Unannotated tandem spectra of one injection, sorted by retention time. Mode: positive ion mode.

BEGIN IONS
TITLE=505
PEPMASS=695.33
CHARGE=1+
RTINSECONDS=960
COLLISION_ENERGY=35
250.19 10
261.08 6
272.15 5
278.11 18
329.23 15
332.16 6
347.35 6
349.21 25
418.24 15
450.12 5
461.22 10
478.19 20
486.25 5
504.22 7
532.16 7
549.22 13
559.55 8
581.43 11
660.42 10
676.85 8
677.63 19
678.42 100
END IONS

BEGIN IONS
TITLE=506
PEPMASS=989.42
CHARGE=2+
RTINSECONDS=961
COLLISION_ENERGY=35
766.02 12
775.05 8
801.88 9
815.18 7
823.64 26
830.01 15
832.66 16
839.15 33
853.06 8
887.70 53
896.65 72
907.43 14
908.11 12
916.67 100
925.75 63
971.44 30
972.08 24
1419.75 7
1517.66 10
1518.68 7
1602.64 9
1646.63 10
END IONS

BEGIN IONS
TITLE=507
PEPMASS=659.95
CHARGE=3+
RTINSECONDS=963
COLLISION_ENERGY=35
442.20 9
559.35 11
592.17 59
598.22 100
600.24 19
601.93 9
617.52 13
641.35 34
642.33 42
648.22 30
650.72 20
759.25 10
766.08 17
774.97 11
801.70 11
823.41 13
824.14 17
839.13 10
907.64 11
916.48 57
917.10 29
925.72 37
END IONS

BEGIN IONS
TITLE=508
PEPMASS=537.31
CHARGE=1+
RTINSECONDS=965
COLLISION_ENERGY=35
381.27 23
477.29 46
519.33 100
520.38 5
END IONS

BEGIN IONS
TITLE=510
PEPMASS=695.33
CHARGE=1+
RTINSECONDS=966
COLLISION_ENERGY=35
218.11 6
250.13 9
261.02 6
278.07 22
329.22 14
331.23 5
332.12 7
347.21 6
349.28 20
418.26 12
460.21 5
461.14 8
478.21 18
486.11 5
514.13 5
532.28 5
549.17 13
559.37 6
581.37 9
660.44 9
677.51 20
678.35 100
END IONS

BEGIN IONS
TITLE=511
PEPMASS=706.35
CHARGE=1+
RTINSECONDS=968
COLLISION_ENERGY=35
232.06 7
257.20 6
258.20 12
275.24 8
301.08 28
319.18 16
388.36 10
414.05 26
432.13 8
475.35 20
542.33 14
560.21 22
578.43 13
592.26 8
615.32 8
616.31 8
646.26 6
670.33 9
671.41 10
687.72 16
688.61 67
689.41 100
END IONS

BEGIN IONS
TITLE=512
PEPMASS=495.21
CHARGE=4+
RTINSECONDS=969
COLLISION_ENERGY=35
442.12 14
449.01 49
461.33 19
463.56 13
476.02 12
477.00 18
485.48 12
486.52 24
560.18 14
590.37 26
592.36 32
598.39 100
601.89 14
611.69 14
617.64 23
630.51 16
636.64 38
659.30 18
660.11 13
661.37 14
695.00 14
759.43 12
END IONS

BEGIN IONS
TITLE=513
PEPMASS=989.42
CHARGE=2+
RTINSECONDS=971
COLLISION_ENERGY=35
442.20 8
765.86 8
801.80 10
823.71 17
829.86 9
830.58 11
832.69 8
839.25 29
852.73 8
887.82 40
896.69 49
907.71 21
908.44 7
916.75 100
917.53 10
925.67 50
962.78 7
971.86 64
972.71 14
1517.61 10
1536.77 8
1602.64 9
END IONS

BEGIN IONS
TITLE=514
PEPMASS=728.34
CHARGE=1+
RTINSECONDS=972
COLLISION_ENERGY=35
582.35 5
583.32 9
600.30 100
684.29 10
710.37 9
711.42 8
END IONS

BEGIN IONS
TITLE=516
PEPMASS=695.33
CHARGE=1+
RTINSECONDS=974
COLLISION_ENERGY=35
218.07 6
250.15 10
261.08 7
278.18 18
329.19 13
331.14 6
347.16 8
349.18 24
418.42 12
460.24 6
461.21 9
478.12 20
486.19 7
504.22 7
514.11 7
532.23 7
549.23 15
559.31 6
581.34 10
660.38 9
677.55 14
678.45 100
END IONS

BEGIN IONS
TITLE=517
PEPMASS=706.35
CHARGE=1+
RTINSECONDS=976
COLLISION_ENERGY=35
257.15 6
258.18 8
275.26 10
301.08 21
319.31 13
386.26 5
388.32 7
414.10 20
432.04 9
475.38 17
542.30 12
560.24 19
578.35 12
591.28 5
592.32 8
615.39 6
616.35 7
670.30 5
671.45 11
687.74 14
688.59 62
689.43 100
END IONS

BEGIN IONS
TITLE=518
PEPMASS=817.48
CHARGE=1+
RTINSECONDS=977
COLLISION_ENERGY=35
370.31 6
371.27 12
388.28 7
412.28 9
430.23 9
481.35 7
499.49 13
517.33 13
540.23 12
558.34 16
635.45 15
636.41 10
643.46 9
645.55 10
653.47 40
654.42 11
671.40 69
689.40 36
703.18 8
781.37 18
799.47 100
800.54 13
END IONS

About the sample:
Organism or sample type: Homo sapiens
Instrument: Thermo LTQ XL
Treatment: exercise on treadmill
Fraction: gel slice C
Method: gel loaded with 2ug_Protein
Material: sweat
This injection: chromatography: Reversed phase; Easy-Spray PepMap 50µm x 150µm, 100Å, 2µm
Project: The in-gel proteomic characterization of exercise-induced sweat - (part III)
